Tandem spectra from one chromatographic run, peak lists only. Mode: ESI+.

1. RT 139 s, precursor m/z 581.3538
83.087:3 114.092:41 115.096:2 158.117:100 159.121:10 175.051:5 193.061:15 193.100:9 194.066:1 219.076:7 237.065:3 237.087:64 238.091:8 245.190:8 319.165:9 320.175:3 337.176:7 581.354:42

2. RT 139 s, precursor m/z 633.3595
83.050:2 84.081:1 111.044:4 114.092:40 115.095:2 127.076:1 129.055:1 155.070:27 156.073:2 158.117:100 159.121:10 173.081:10 174.084:1 217.107:4 261.133:1 345.156:2 389.180:13 390.183:3 633.359:37

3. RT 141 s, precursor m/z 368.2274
89.061:3 101.061:2 111.046:9 114.092:17 115.096:1 123.092:9 129.055:5 149.072:2 151.087:14 152.092:4 155.070:14 156.075:1 158.118:11 159.122:1 173.081:24 174.087:3 177.056:1 199.099:3 217.078:3 217.107:100 218.110:14 219.078:1 239.089:20 240.095:1 261.133:8 323.176:6 347.134:2 348.138:3

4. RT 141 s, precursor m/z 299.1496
84.960:3 102.092:2 106.065:7 108.068:5 114.092:4 123.092:100 124.076:3 124.095:8 133.076:1 141.022:1 149.071:5 151.086:29 152.090:3 158.117:2 159.033:4 163.028:4 185.012:3 187.028:2 191.023:2 191.046:1 193.097:1 193.138:3 203.023:5 229.038:4 247.048:3 255.053:3 273.064:4 299.149:3

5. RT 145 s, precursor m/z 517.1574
84.960:1 159.033:1 163.027:2 185.012:1 191.022:1 203.022:2 229.038:2 247.049:2 255.053:2 273.064:4 301.059:100 302.062:15 303.063:2 319.069:36 320.073:5

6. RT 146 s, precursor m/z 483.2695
83.086:21 84.089:1 121.076:3 123.092:2 124.076:1 149.071:14 150.074:1 167.081:100 168.085:10 179.081:1 193.097:3 249.159:12 250.162:2 267.170:1

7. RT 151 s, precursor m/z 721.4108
83.050:2 84.081:1 111.044:5 114.091:40 115.095:2 127.075:1 155.070:30 156.074:3 158.117:100 159.121:8 173.081:8 217.107:5 261.133:2 389.180:2 433.207:1 477.232:4 721.410:24

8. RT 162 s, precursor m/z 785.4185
89.060:1 111.044:2 114.092:40 115.095:2 155.070:13 158.117:100 159.121:8 173.081:6 217.107:4 219.076:19 220.079:2 245.186:2 261.133:4 263.103:3 325.139:8 347.161:3 541.239:4 785.417:28

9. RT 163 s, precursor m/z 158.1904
78.998:3 83.050:4 83.086:3 88.969:8 90.948:15 91.023:6 97.008:20 106.992:17 107.951:10 108.958:6 111.045:4 113.964:13 114.092:5 114.972:8 119.002:4 124.046:4 125.003:49 125.961:16 128.951:54 131.974:9 135.945:28 137.012:3 137.054:10 146.059:7 146.961:51 149.071:3 153.956:26 158.190:100

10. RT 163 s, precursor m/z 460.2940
89.061:5 95.016:6 102.093:3 103.076:100 104.079:6 109.033:4 114.092:36 121.033:2 123.092:47 133.088:3 135.047:11 147.047:17 147.101:33 148.107:3 149.073:12 158.117:5 165.060:3 179.073:12 191.073:13 191.130:3 235.099:6 271.154:7 297.135:5 314.160:5 397.224:6 415.242:4 419.226:3 460.296:5

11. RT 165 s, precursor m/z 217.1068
83.050:17 83.086:2 85.065:3 87.045:2 89.024:2 89.060:11 101.060:15 111.044:67 112.048:5 113.060:2 121.076:2 123.092:1 124.076:1 127.075:5 129.055:19 130.058:2 132.044:3 147.055:19 149.071:7 155.070:100 156.074:11 167.081:2 173.081:87 174.084:10 175.050:26 199.096:9 207.113:2 217.107:66

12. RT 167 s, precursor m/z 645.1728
84.960:3 100.991:3 114.091:6 119.002:6 137.012:3 145.017:5 155.070:4 158.117:10 163.028:59 164.031:3 181.038:16 187.096:1 191.023:91 192.026:5 209.033:18 365.065:100 366.068:18 367.069:2 383.076:19 384.079:3 403.195:1

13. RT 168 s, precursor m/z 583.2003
193.097:2 303.095:100 304.098:17 305.100:1

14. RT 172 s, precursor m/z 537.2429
89.061:1 114.092:22 115.096:2 123.092:3 149.073:2 155.072:2 158.118:4 173.083:1 198.078:2 345.158:2 449.197:1 451.163:1 537.241:100

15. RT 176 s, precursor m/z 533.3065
87.045:4 89.060:63 90.063:3 102.092:2 103.076:97 104.079:6 107.070:3 114.091:3 117.091:2 121.076:2 123.092:3 131.071:2 133.086:45 134.090:3 147.101:34 148.105:3 149.071:12 158.118:2 175.086:7 177.112:13 191.127:2 193.097:100 194.100:12 219.077:3 385.243:16 386.247:4 447.348:2 533.306:25

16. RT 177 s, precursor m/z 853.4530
84.081:1 114.092:36 115.095:2 155.070:4 158.117:100 159.121:7 173.081:1 853.453:17

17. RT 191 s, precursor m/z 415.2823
75.100:3 83.086:4 89.060:3 100.076:18 106.065:4 107.070:3 108.068:3 123.092:100 124.095:9 149.071:36 150.074:3 167.081:50 168.085:5 175.050:2 193.061:2 219.076:3 222.160:8 248.139:17 249.142:3 253.144:3 297.134:25 298.137:7 315.145:41 316.148:10 339.155:3 370.223:28 371.226:8 397.223:2

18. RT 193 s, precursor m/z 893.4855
83.050:2 84.081:1 111.044:4 114.092:39 115.095:2 127.075:2 129.054:2 155.070:32 156.073:3 158.117:100 159.121:9 173.081:9 217.107:6 261.133:2 389.181:1 649.309:2 893.484:19

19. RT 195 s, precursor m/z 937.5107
83.050:2 84.081:1 111.044:5 114.092:38 115.095:2 127.076:1 155.070:29 156.074:3 158.117:100 159.121:8 173.081:7 217.107:5 261.133:2 433.207:1 693.332:2 937.510:25

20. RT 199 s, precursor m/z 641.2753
114.092:2 158.120:1 337.135:1 345.151:2 405.170:1 475.213:1 493.215:6 494.218:2 519.195:11 520.195:3 641.279:100

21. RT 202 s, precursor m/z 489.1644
87.044:2 89.060:7 103.076:8 114.092:7 123.092:5 133.086:4 145.017:4 147.102:3 149.071:7 155.070:4 158.117:7 163.028:25 167.117:4 173.081:2 181.038:8 193.097:3 207.054:4 251.080:100 252.083:9 255.054:7 273.064:37 274.067:5 291.075:10 317.091:5 361.117:33 362.119:6 449.235:2 489.164:78

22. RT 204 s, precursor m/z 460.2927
83.086:5 89.060:3 101.060:3 103.076:4 106.065:3 108.068:2 114.091:6 121.076:2 123.092:100 124.095:8 149.071:21 150.074:2 158.118:2 167.081:56 167.118:6 168.085:6 168.121:2 175.087:2 193.097:9 194.101:3 271.154:2 297.133:3 315.145:78 316.148:17 359.171:6 360.174:5 397.223:13 398.226:4

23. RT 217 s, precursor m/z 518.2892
87.044:4 89.060:20 100.076:33 103.076:72 104.079:7 106.066:4 108.068:4 114.092:5 117.091:4 123.092:100 124.095:8 133.086:10 147.101:20 149.071:31 175.050:6 222.160:12 248.139:12 253.144:4 271.155:10 297.134:28 298.137:6 323.113:10 370.223:20 371.226:5 396.202:21 397.206:5 445.197:23 446.200:9

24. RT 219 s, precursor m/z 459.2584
83.086:8 89.060:4 100.076:4 103.076:4 114.092:19 122.084:8 123.092:46 124.095:4 149.071:25 149.107:11 150.075:3 167.081:57 167.118:94 168.085:6 168.121:11 175.086:27 193.061:4 193.097:100 194.101:12 233.092:3 251.102:5 315.181:16 316.184:4 341.163:3 359.171:87 360.174:21 441.250:8 442.252:3

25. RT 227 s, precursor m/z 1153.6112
83.050:3 84.081:2 111.044:6 114.091:42 115.095:2 127.075:2 129.055:2 155.070:36 156.073:3 158.117:100 159.121:8 173.081:8 217.107:4 261.133:2 1153.609:7

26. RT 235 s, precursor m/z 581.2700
83.050:8 111.044:21 129.055:6 149.071:12 155.070:100 156.073:11 173.081:23 175.050:9 175.087:6 193.097:21 213.102:11 215.118:6 217.107:15 231.112:19 241.097:8 251.080:13 259.107:75 260.111:14 285.123:7 303.133:16 361.116:7 365.171:10 433.206:8 475.206:10 519.232:6 537.243:5 563.259:7 581.266:22

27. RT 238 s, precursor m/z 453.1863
83.050:6 89.060:4 101.060:3 107.071:2 111.044:14 127.075:3 129.055:6 155.070:58 156.074:6 173.081:34 174.084:4 175.050:7 175.086:3 193.060:3 193.097:3 199.096:3 217.107:29 218.110:4 219.076:100 220.080:14 237.087:12 261.133:19 262.137:3 263.102:4 281.113:7 325.139:5 435.169:4 453.185:8

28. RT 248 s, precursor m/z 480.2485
83.050:6 89.060:2 101.060:2 111.044:16 112.048:2 127.075:3 129.054:3 155.070:100 156.074:18 157.075:5 173.081:22 174.084:4 175.086:2 199.097:2 205.015:6 217.107:18 218.110:4 219.112:3 244.067:3 261.133:3 266.079:21 345.154:2 389.180:9 390.183:3 391.185:3 433.206:78 434.210:24 435.212:6

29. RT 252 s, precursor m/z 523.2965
83.050:8 87.045:4 89.060:11 101.060:4 103.076:6 111.044:21 112.048:5 114.092:4 127.076:4 129.055:8 133.086:4 155.070:100 156.074:35 157.075:8 158.117:5 173.081:33 174.084:13 217.107:29 218.110:12 219.076:4 261.133:5 389.180:9 390.183:8 401.182:4 433.207:5 434.211:4 477.232:14 478.236:7

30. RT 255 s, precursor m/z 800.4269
83.050:4 89.061:4 111.044:11 127.077:3 129.055:5 155.070:100 156.076:7 158.119:3 173.081:36 199.099:3 217.107:58 218.110:8 219.080:3 261.133:22 262.140:3 323.175:3 345.161:3 389.181:8 390.188:3 433.206:69 434.210:18 477.234:10 478.248:3 605.283:4 649.306:33 650.310:13 693.333:5 800.426:6

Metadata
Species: Homo sapiens
MS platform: Q Exactive
Preparation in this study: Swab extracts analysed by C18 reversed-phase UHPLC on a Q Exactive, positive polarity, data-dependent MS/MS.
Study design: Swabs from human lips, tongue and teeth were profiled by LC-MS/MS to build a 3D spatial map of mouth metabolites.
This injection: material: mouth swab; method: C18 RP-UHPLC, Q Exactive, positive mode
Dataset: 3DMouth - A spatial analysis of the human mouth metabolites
